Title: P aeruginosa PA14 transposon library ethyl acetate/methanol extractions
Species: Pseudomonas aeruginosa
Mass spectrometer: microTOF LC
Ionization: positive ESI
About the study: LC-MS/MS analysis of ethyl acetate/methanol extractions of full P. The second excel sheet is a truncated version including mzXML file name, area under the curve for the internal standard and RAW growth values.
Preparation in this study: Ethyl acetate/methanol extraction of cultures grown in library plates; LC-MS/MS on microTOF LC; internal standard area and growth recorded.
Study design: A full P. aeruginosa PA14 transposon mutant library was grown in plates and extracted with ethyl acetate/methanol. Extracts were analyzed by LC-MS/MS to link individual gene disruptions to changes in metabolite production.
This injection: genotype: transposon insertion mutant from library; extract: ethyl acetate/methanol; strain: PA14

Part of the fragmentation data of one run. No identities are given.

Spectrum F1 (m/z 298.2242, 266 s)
m/z = 145.055, 146.059, 158.071, 159.070, 160.075, 172.078, 173.081, 174.088, 175.065, 176.069, 183.068, 184.075, 185.084, 186.092, 188.073, 196.080, 198.092, 201.893, 210.093, 212.108, 224.109, 296.202
intensity = 5, 5, 9, 100, 17, 92, 20, 8, 6, 6, 8, 24, 5, 17, 5, 9, 13, 5, 6, 4, 6, 28

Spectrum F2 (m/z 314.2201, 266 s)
m/z = 79.060, 116.046, 146.059, 158.064, 159.070, 160.072, 162.049, 171.058, 172.078, 174.054, 175.070, 184.077, 185.080, 188.072, 196.077, 198.089, 200.077, 203.063, 229.115, 254.166, 296.204, 297.213
intensity = 21, 33, 55, 44, 100, 62, 31, 21, 73, 52, 36, 30, 24, 27, 71, 29, 21, 23, 21, 21, 36, 28

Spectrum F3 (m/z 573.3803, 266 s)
m/z = 146.059, 162.056, 185.083, 284.202, 286.182, 287.184, 288.199, 289.199
intensity = 6, 5, 6, 4, 100, 31, 97, 9

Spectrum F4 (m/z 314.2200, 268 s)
m/z = 143.070, 146.059, 148.068, 158.063, 159.070, 160.072, 172.078, 175.064, 183.070, 184.076, 186.087, 188.073, 189.073, 195.104, 196.072, 199.099, 202.092, 212.107, 216.100, 227.119, 266.163, 296.205
intensity = 11, 18, 11, 21, 100, 22, 17, 40, 13, 29, 16, 15, 13, 10, 10, 20, 11, 20, 16, 10, 11, 14

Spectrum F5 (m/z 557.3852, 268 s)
m/z = 270.187, 271.193, 272.203, 273.208, 284.204, 285.202, 286.182, 288.197, 289.201
intensity = 100, 21, 69, 9, 14, 9, 39, 45, 11

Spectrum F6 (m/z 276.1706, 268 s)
m/z = 146.061, 147.069, 160.071, 173.082, 175.064, 176.070, 188.072, 273.207, 274.186
intensity = 6, 8, 10, 6, 53, 11, 10, 36, 100

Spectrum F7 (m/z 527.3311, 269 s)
m/z = 110.109, 159.069, 169.044, 211.129, 212.131, 239.044, 245.103, 255.907, 260.176, 270.189, 271.190, 272.199, 273.206, 274.181, 288.210, 357.172, 381.273, 382.271, 407.061, 425.211
intensity = 8, 8, 9, 26, 10, 9, 7, 9, 15, 100, 31, 79, 12, 11, 9, 16, 5, 9, 13, 9

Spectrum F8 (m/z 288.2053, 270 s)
m/z = 144.045, 146.061, 147.069, 158.062, 159.070, 160.073, 162.058, 172.077, 173.083, 175.065, 176.067, 186.089, 188.072, 189.080, 198.093, 202.086, 214.126, 270.186, 286.186
intensity = 4, 10, 10, 9, 100, 11, 28, 27, 6, 52, 11, 29, 13, 4, 5, 4, 5, 7, 26

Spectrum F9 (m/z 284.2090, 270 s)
m/z = 130.068, 146.061, 147.068, 158.061, 159.070, 160.075, 162.059, 168.087, 172.078, 173.081, 174.057, 175.065, 176.067, 184.077, 185.085, 186.065, 187.093, 188.069, 198.093, 199.101, 200.096, 212.105
intensity = 5, 11, 12, 21, 100, 21, 6, 7, 38, 9, 10, 30, 6, 29, 6, 37, 11, 10, 18, 10, 8, 7

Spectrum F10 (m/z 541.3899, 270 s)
m/z = 270.188, 271.190, 272.204, 273.207
intensity = 69, 13, 100, 15

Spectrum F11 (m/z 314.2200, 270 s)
m/z = 144.052, 146.066, 159.072, 160.077, 162.066, 172.081, 173.079, 174.064, 175.065, 183.064, 184.078, 186.094, 188.073, 196.080, 198.091, 210.089, 211.097, 212.108, 217.113, 226.127, 272.202, 312.205
intensity = 21, 37, 85, 48, 23, 66, 20, 18, 29, 36, 100, 22, 60, 35, 57, 19, 20, 24, 28, 24, 21, 20

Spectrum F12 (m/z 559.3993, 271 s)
m/z = 270.188, 271.187, 272.203, 273.206, 288.199, 289.204
intensity = 38, 13, 100, 30, 60, 9

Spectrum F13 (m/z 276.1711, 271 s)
m/z = 159.071, 160.072, 161.074, 172.082, 173.081, 174.086, 175.063, 273.207, 274.204
intensity = 16, 19, 7, 6, 17, 8, 19, 100, 69

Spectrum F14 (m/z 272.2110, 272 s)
m/z = 159.071, 160.074, 172.079, 173.083, 184.078, 185.083, 186.091, 270.189
intensity = 100, 12, 40, 8, 19, 11, 8, 26

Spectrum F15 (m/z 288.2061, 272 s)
m/z = 158.063, 159.070, 160.072, 162.057, 172.078, 175.065, 176.071, 186.091, 188.073, 270.188, 286.186
intensity = 6, 100, 6, 26, 20, 27, 7, 29, 8, 5, 10

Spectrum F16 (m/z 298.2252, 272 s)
m/z = 145.054, 158.061, 159.070, 160.074, 172.077, 173.083, 174.086, 184.079, 186.090, 188.075, 198.096, 202.090, 212.109, 216.102, 296.202
intensity = 4, 8, 100, 14, 74, 13, 5, 7, 8, 4, 5, 4, 6, 4, 17

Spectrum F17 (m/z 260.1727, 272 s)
m/z = 146.061, 147.070, 162.053, 174.053, 175.064, 186.055, 187.057, 188.072, 189.084, 258.149
intensity = 11, 18, 7, 7, 100, 13, 11, 21, 11, 8

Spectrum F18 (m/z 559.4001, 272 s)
m/z = 270.185, 271.200, 272.203, 273.206, 288.200, 289.202
intensity = 34, 8, 100, 21, 94, 12

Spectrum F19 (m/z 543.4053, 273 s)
m/z = 89.060, 162.049, 187.148, 203.863, 255.205, 270.186, 271.185, 272.019, 272.202, 273.206, 274.203, 276.197, 286.181, 287.183, 288.198, 289.193, 290.215, 298.240, 299.264, 454.468
intensity = 5, 5, 5, 4, 5, 37, 9, 7, 100, 27, 5, 5, 4, 5, 54, 6, 6, 6, 4, 5

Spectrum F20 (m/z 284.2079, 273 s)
m/z = 132.046, 144.047, 146.061, 147.070, 158.061, 159.067, 162.055, 172.077, 174.058, 175.065, 176.070, 184.077, 185.082, 186.060, 187.062, 188.072, 198.091, 199.090, 200.075, 201.082, 202.087, 214.109
intensity = 5, 7, 22, 14, 10, 48, 9, 35, 11, 77, 6, 14, 7, 100, 10, 32, 13, 6, 10, 7, 5, 6

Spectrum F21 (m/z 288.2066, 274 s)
m/z = 144.046, 147.069, 158.061, 159.071, 160.073, 162.057, 172.077, 173.084, 175.065, 176.071, 186.091, 187.094, 188.073, 270.187, 286.187
intensity = 4, 5, 7, 100, 8, 26, 24, 5, 34, 5, 27, 4, 9, 4, 8

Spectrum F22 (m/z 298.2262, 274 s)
m/z = 159.070, 160.072, 162.060, 172.078, 173.084, 174.083, 184.077, 186.093, 198.094, 210.095, 212.107, 296.202
intensity = 100, 12, 4, 92, 19, 6, 7, 11, 8, 6, 5, 21

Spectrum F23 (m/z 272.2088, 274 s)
m/z = 132.049, 146.063, 147.070, 159.071, 160.073, 168.080, 169.086, 172.078, 173.080, 175.065, 176.069, 184.075, 185.084, 186.068, 187.053, 188.076, 198.091, 270.188
intensity = 5, 4, 6, 100, 11, 8, 5, 63, 15, 41, 6, 60, 29, 17, 4, 12, 11, 67

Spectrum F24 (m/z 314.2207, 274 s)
m/z = 144.043, 146.058, 158.062, 159.070, 160.078, 162.055, 172.078, 173.082, 175.064, 176.071, 183.069, 184.078, 185.086, 186.092, 188.072, 196.079, 198.092, 202.090, 210.087, 212.109, 216.102, 312.195
intensity = 14, 20, 32, 100, 27, 30, 46, 19, 48, 20, 22, 83, 24, 19, 22, 28, 35, 29, 14, 20, 15, 14

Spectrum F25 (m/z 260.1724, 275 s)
m/z = 146.062, 147.070, 174.062, 175.065, 176.070, 186.057, 187.995, 188.070, 189.080, 190.085, 255.917, 258.150
intensity = 6, 7, 7, 100, 38, 21, 5, 18, 9, 5, 5, 9

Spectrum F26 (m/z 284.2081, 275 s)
m/z = 146.059, 147.071, 158.060, 159.069, 162.056, 172.077, 173.086, 174.056, 175.066, 183.070, 184.078, 185.085, 186.057, 188.071, 189.080, 198.093, 200.075, 201.083, 202.087, 214.085, 216.104, 270.190
intensity = 23, 14, 10, 52, 12, 33, 7, 27, 100, 4, 15, 13, 88, 25, 8, 11, 13, 6, 10, 4, 5, 5

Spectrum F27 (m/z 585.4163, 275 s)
m/z = 288.200, 289.208, 296.201, 297.207, 298.219, 299.222
intensity = 53, 6, 11, 4, 100, 9

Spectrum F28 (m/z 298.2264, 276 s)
m/z = 158.060, 159.070, 160.075, 172.078, 173.082, 184.076, 185.085, 186.092, 198.095, 200.106, 210.094, 296.202
intensity = 6, 100, 20, 72, 24, 7, 5, 8, 6, 6, 5, 15

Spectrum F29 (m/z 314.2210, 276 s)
m/z = 146.060, 158.060, 159.069, 160.075, 162.057, 172.077, 173.082, 174.058, 175.066, 176.071, 183.069, 184.077, 185.082, 186.089, 188.073, 196.077, 198.095, 202.090, 210.094, 225.046, 296.203, 312.199
intensity = 9, 21, 100, 18, 19, 39, 9, 7, 14, 8, 8, 32, 10, 12, 18, 15, 14, 7, 6, 7, 8, 8

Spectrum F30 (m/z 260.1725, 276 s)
m/z = 146.059, 147.069, 166.050, 172.082, 174.053, 175.064, 176.070, 187.061, 188.074, 202.092, 258.152
intensity = 17, 20, 7, 11, 13, 100, 26, 5, 38, 4, 7

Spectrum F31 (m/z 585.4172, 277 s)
m/z = 172.077, 286.211, 288.196, 296.201, 298.219, 299.217, 300.196, 314.220
intensity = 5, 4, 37, 13, 100, 14, 6, 10

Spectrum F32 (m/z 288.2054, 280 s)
m/z = 146.061, 147.069, 159.070, 175.065, 176.069, 186.058, 187.060, 188.071, 189.077, 286.187
intensity = 12, 11, 4, 100, 14, 32, 5, 26, 8, 29

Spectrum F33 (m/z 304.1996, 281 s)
m/z = 130.061, 146.060, 147.062, 158.066, 159.068, 162.049, 164.059, 172.076, 175.062, 176.077, 186.091, 188.071, 189.076, 199.086, 202.083, 203.090, 204.072, 216.086, 219.967, 242.148, 286.184, 302.206
intensity = 11, 20, 9, 13, 29, 12, 11, 17, 100, 7, 22, 39, 8, 13, 16, 10, 7, 8, 8, 10, 9, 56

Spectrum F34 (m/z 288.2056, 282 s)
m/z = 146.061, 147.070, 159.069, 175.065, 176.069, 186.057, 187.059, 188.072, 189.077, 202.088, 286.186
intensity = 9, 14, 6, 100, 13, 43, 5, 26, 9, 4, 42

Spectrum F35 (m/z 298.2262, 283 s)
m/z = 158.060, 159.070, 160.074, 172.078, 173.083, 184.077, 185.085, 186.093, 198.093, 199.096, 210.093, 296.204
intensity = 5, 100, 15, 66, 18, 6, 5, 6, 7, 4, 7, 30

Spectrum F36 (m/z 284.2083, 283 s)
m/z = 146.061, 159.066, 172.074, 174.056, 175.063, 184.079, 185.085, 186.057, 187.062, 188.072, 200.075, 201.074, 202.088
intensity = 12, 5, 10, 8, 39, 8, 5, 100, 7, 16, 5, 4, 6

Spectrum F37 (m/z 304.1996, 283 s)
m/z = 129.053, 146.051, 158.062, 159.069, 161.085, 162.058, 173.083, 175.066, 176.063, 178.053, 187.087, 188.077, 191.057, 202.096, 214.086, 217.113, 242.148, 263.880, 286.179, 301.220, 302.210, 304.196
intensity = 8, 8, 14, 47, 15, 11, 7, 77, 16, 24, 7, 11, 12, 7, 8, 8, 7, 9, 10, 13, 100, 44

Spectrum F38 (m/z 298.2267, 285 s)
m/z = 159.070, 160.074, 172.079, 173.084, 184.078, 186.093, 198.093, 296.203
intensity = 100, 11, 72, 16, 7, 8, 7, 6

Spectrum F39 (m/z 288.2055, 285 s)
m/z = 146.061, 147.068, 175.065, 176.069, 186.057, 188.072, 189.077, 286.185
intensity = 9, 13, 100, 11, 19, 27, 6, 29

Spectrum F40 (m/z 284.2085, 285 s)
m/z = 146.062, 147.069, 159.070, 172.077, 174.055, 175.065, 184.077, 185.085, 186.058, 187.060, 188.072, 200.072, 201.080, 202.090
intensity = 9, 5, 8, 7, 12, 37, 8, 5, 100, 6, 21, 7, 4, 9

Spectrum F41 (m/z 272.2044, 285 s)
m/z = 104.055, 110.063, 158.066, 159.067, 163.033, 172.074, 173.088, 175.064, 183.064, 184.076, 185.089, 186.084, 187.087, 189.080, 270.187, 272.201
intensity = 10, 8, 7, 32, 10, 24, 5, 11, 10, 18, 26, 7, 6, 14, 43, 100

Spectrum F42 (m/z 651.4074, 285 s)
m/z = 85.028, 95.087, 97.064, 107.087, 111.123, 135.119, 136.123, 153.127, 154.132, 161.069, 171.141, 172.142, 189.152, 239.099, 257.098, 274.178, 293.117, 297.015
intensity = 7, 5, 6, 8, 6, 13, 5, 79, 9, 4, 100, 12, 12, 4, 5, 5, 6, 4

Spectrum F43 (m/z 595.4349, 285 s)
m/z = 172.075, 284.199, 286.143, 288.207, 289.206, 296.232, 297.211, 298.119, 298.218, 299.222, 300.195, 307.189, 308.158, 310.173, 312.192, 314.215, 315.217, 348.294, 393.254, 409.754, 431.716, 543.271
intensity = 4, 5, 5, 7, 5, 5, 5, 4, 100, 31, 6, 7, 6, 13, 5, 15, 5, 8, 5, 4, 5, 6

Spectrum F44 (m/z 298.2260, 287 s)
m/z = 146.062, 158.061, 159.069, 160.075, 172.077, 173.081, 174.055, 175.064, 176.071, 177.048, 183.070, 184.080, 185.084, 186.088, 188.072, 196.079, 197.089, 198.094, 210.094, 211.102, 212.103, 296.202
intensity = 8, 5, 100, 15, 79, 13, 11, 15, 7, 4, 10, 17, 8, 10, 10, 7, 5, 6, 13, 6, 4, 61

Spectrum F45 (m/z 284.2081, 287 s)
m/z = 146.062, 147.071, 159.070, 172.077, 174.059, 175.065, 184.077, 185.087, 186.058, 187.060, 188.072, 189.081, 200.071, 201.081, 202.091
intensity = 9, 9, 13, 7, 7, 48, 17, 8, 100, 6, 18, 5, 8, 7, 11

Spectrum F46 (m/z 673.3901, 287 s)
m/z = 119.080, 160.003, 203.018, 211.133, 229.064, 286.188, 288.199, 295.166, 314.222, 315.108, 316.113, 319.167, 349.675, 357.183, 361.198, 381.266, 382.263, 400.287, 409.160, 487.988, 503.248, 527.314
intensity = 10, 11, 12, 43, 10, 9, 12, 9, 9, 97, 30, 11, 16, 18, 9, 100, 16, 10, 9, 15, 37, 96

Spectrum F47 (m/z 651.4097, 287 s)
m/z = 107.088, 111.051, 135.117, 136.127, 153.129, 154.133, 171.140, 172.144, 189.154, 197.086, 201.079, 213.075, 221.078, 231.090, 239.095, 240.092, 257.097, 275.112, 293.126
intensity = 10, 6, 18, 6, 99, 13, 100, 8, 8, 4, 7, 4, 6, 6, 8, 5, 6, 8, 8

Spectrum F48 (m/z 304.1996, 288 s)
m/z = 119.045, 133.051, 144.040, 147.067, 159.070, 160.073, 162.053, 166.091, 172.074, 174.053, 175.065, 176.067, 186.092, 187.096, 188.065, 202.089, 215.089, 216.090, 230.122, 245.073, 301.201, 302.213
intensity = 8, 7, 7, 14, 22, 7, 14, 8, 20, 6, 100, 13, 17, 7, 14, 14, 6, 6, 11, 8, 23, 77

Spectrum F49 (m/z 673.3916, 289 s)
m/z = 87.057, 168.118, 169.046, 183.227, 211.132, 213.075, 239.073, 284.145, 293.121, 315.107, 316.108, 333.111, 357.191, 381.260, 382.269, 383.257, 388.264, 459.209, 503.246, 527.316, 572.626, 616.129
intensity = 6, 7, 15, 6, 13, 7, 7, 6, 6, 84, 9, 15, 15, 100, 23, 10, 9, 7, 32, 34, 6, 10

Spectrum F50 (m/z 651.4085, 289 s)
m/z = 97.065, 107.087, 111.117, 129.059, 135.117, 153.058, 153.129, 154.132, 171.141, 172.146, 189.149, 239.093, 275.116, 293.122
intensity = 4, 8, 9, 5, 22, 11, 100, 12, 95, 6, 6, 13, 5, 5

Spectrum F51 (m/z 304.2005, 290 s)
m/z = 91.050, 132.075, 144.040, 146.061, 147.069, 159.068, 162.055, 172.077, 175.065, 176.071, 186.089, 188.071, 189.079, 191.057, 198.098, 200.068, 202.089, 212.236, 230.112, 256.131, 301.214, 302.217
intensity = 4, 4, 8, 13, 6, 34, 10, 9, 100, 15, 5, 19, 5, 5, 8, 6, 8, 7, 5, 4, 12, 83

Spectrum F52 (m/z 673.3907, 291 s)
m/z = 129.053, 171.139, 185.009, 207.006, 211.137, 212.130, 287.116, 315.106, 316.115, 332.362, 333.117, 357.188, 367.097, 381.262, 382.263, 383.284, 472.873, 503.250, 504.258, 527.313, 528.330, 562.317
intensity = 7, 8, 9, 7, 25, 8, 7, 100, 12, 8, 17, 17, 9, 88, 11, 9, 10, 41, 18, 24, 9, 8

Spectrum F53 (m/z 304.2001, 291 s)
m/z = 132.046, 147.070, 159.067, 160.067, 173.054, 175.064, 184.109, 185.087, 186.096, 188.070, 201.103, 202.090, 203.068, 214.090, 301.238, 302.216, 304.196
intensity = 4, 7, 24, 8, 5, 68, 5, 4, 11, 6, 4, 11, 5, 6, 30, 100, 28

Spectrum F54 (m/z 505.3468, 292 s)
m/z = 79.055, 93.081, 95.084, 97.064, 107.087, 111.081, 129.125, 135.122, 153.128, 154.124, 171.140, 172.145, 274.146, 277.151, 286.179, 292.173, 304.002, 305.126, 321.003, 353.223
intensity = 6, 6, 5, 5, 14, 5, 8, 15, 100, 6, 65, 6, 7, 6, 8, 5, 7, 4, 6, 5

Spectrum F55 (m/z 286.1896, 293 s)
m/z = 146.062, 147.069, 174.056, 175.065, 186.058, 187.060, 188.073, 200.073, 201.081, 202.089
intensity = 9, 6, 6, 40, 100, 10, 16, 5, 4, 5

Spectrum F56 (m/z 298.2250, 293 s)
m/z = 145.056, 158.060, 159.070, 160.069, 168.082, 169.093, 172.077, 173.079, 175.065, 183.068, 184.079, 185.085, 186.091, 198.093, 210.094, 211.102, 212.110, 296.202, 298.221
intensity = 2, 2, 33, 4, 4, 2, 16, 4, 3, 3, 24, 22, 11, 3, 2, 3, 3, 8, 100

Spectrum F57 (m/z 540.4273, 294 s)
m/z = 255.246, 286.183, 287.187, 288.196
intensity = 13, 100, 17, 14

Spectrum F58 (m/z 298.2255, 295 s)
m/z = 159.070, 160.074, 168.080, 169.086, 172.077, 173.084, 182.099, 183.068, 184.078, 185.084, 186.092, 196.078, 198.095, 199.102, 210.093, 211.101, 296.201
intensity = 100, 12, 12, 7, 63, 17, 4, 8, 89, 74, 41, 5, 16, 6, 12, 9, 25

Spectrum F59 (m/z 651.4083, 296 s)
m/z = 111.117, 135.118, 153.128, 154.132, 171.140, 172.141, 189.149, 213.075, 239.095, 257.103, 275.116
intensity = 4, 20, 100, 10, 82, 9, 11, 4, 11, 4, 4

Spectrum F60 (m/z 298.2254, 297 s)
m/z = 159.069, 160.073, 168.083, 172.078, 173.082, 184.077, 185.083, 186.091, 198.092, 296.206
intensity = 100, 7, 10, 42, 8, 50, 37, 21, 6, 5

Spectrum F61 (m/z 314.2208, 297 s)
m/z = 146.060, 147.068, 158.063, 159.069, 160.080, 162.056, 172.075, 174.056, 175.066, 176.069, 183.067, 184.077, 185.083, 186.089, 188.072, 189.079, 198.094, 199.091, 202.086, 212.107, 214.123, 312.230
intensity = 57, 21, 15, 85, 13, 26, 37, 19, 100, 21, 11, 36, 14, 35, 49, 31, 33, 13, 12, 11, 8, 81

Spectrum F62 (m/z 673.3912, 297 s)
m/z = 85.029, 169.050, 187.060, 210.080, 211.132, 245.036, 265.113, 270.118, 315.107, 316.110, 333.117, 357.193, 363.308, 381.263, 382.265, 409.173, 410.153, 503.244, 504.246, 505.245, 527.321, 528.316
intensity = 12, 11, 9, 7, 17, 8, 8, 7, 70, 10, 8, 8, 8, 100, 33, 16, 8, 66, 7, 13, 27, 14

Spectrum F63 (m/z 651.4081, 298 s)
m/z = 129.058, 135.118, 153.054, 153.129, 154.133, 171.066, 171.140, 172.140, 189.150, 239.093, 293.125
intensity = 6, 28, 5, 100, 9, 5, 81, 5, 11, 10, 4
